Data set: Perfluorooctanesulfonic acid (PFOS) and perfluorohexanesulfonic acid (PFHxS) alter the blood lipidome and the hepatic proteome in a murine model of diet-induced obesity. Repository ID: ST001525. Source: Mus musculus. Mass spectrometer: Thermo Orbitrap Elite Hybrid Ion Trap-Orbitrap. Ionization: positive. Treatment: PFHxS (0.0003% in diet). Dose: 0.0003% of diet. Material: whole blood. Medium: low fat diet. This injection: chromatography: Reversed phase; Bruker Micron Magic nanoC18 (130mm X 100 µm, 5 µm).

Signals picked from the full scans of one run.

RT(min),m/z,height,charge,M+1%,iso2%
24.54,428.891,3.6e3,-,-,-
24.54,434.882,2.2e3,-,-,-
24.54,452.870,2.0e3,-,-,-
24.61,456.773,3.6e3,2,66,-
24.61,448.259,3.4e3,-,-,-
24.61,459.250,1.8e3,-,-,-
24.61,470.241,1.6e3,-,-,-
24.61,467.763,1.3e3,2,47,-
24.61,465.286,1.0e3,-,-,-
24.61,467.233,9.5e2,-,-,-
24.65,957.547,2.4e3,1,42,-
24.65,763.432,1.4e3,-,-,-
24.65,391.284,1.3e3,-,-,-
24.65,895.511,7.8e2,-,-,-
24.65,974.574,7.4e2,-,-,-
24.72,584.357,1.1e4,2,48,-
24.72,594.289,1.4e3,2,41,-
24.72,431.092,9.3e2,-,-,-
24.72,1018.601,7.5e2,-,-,-
24.77,586.834,1.3e4,2,52,-
24.77,589.312,1.0e4,2,52,-
24.77,586.304,6.0e3,2,53,-
24.77,615.822,3.4e3,2,61,-
24.77,626.812,2.9e3,2,56,-
24.77,624.335,2.7e3,2,57,-
24.77,618.299,1.4e3,2,82,-
24.77,635.326,1.3e3,2,75,-
24.77,629.290,7.4e2,-,-,-
24.77,632.848,7.4e2,-,-,-
24.79,607.308,3.7e3,2,69,-
24.79,637.804,1.5e3,-,-,-
24.79,640.281,1.0e3,2,109,-
24.79,596.132,8.7e2,-,-,-
24.79,979.530,8.7e2,-,-,-
24.79,722.020,7.1e2,-,-,-
24.79,601.088,7.0e2,-,-,-
24.79,637.273,6.6e2,2,40,-
24.88,634.795,8.8e2,-,-,-
24.88,443.141,6.9e2,-,-,-
24.88,489.246,6.8e2,-,-,-
